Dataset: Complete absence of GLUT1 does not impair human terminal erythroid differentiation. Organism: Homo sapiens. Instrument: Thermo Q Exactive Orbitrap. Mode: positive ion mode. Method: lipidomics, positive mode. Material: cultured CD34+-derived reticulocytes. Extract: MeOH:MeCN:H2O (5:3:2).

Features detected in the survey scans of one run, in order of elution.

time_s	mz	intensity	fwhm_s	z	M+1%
7	288.253	1.3e4	7	-	-
7	241.143	1.0e4	7	-	-
7	395.312	1.0e4	6	-	-
7	160.097	7.7e3	6	-	-
8	452.322	1.0e4	7	-	-
10	200.035	9.7e3	7	-	-
22	131.118	1.1e5	148	-	-
22	352.223	1.1e5	6	-	-
22	370.052	1.1e5	6	-	-
23	362.985	1.4e5	13	-	-
23	211.141	1.3e5	5	-	-
23	156.076	1.0e5	9	-	-
23	399.177	9.1e4	13	-	-
23	298.187	8.2e4	12	-	-
23	175.119	8.0e4	13	-	-
24	457.198	1.4e5	17	-	-
24	348.070	1.4e5	18	-	-
24	439.188	1.4e5	17	-	-
24	206.152	1.3e5	5	-	-
24	415.151	1.3e5	13	-	-
24	299.157	1.1e5	14	-	-
24	441.224	9.9e4	15	-	-
24	613.159	7.2e4	14	-	-
24	289.980	7.1e4	17	-	-
24	499.246	7.1e4	16	-	-
25	272.017	1.1e5	15	-	-
25	322.077	1.0e5	18	-	-
25	471.199	9.3e4	6	-	-
25	168.990	8.7e4	27	-	-
25	333.146	8.1e4	9	-	-
25	221.117	5.4e4	10	-	-
27	505.199	1.1e5	15	-	-
27	235.133	1.0e5	5	-	-
27	331.006	5.4e4	18	-	-
27	274.013	4.2e4	14	-	-
27	140.995	4.0e4	26	-	-
27	243.026	3.5e4	26	-	-
27	148.060	3.4e4	20	-	-
27	248.956	3.4e4	20	-	-
28	483.199	1.2e5	8	-	-
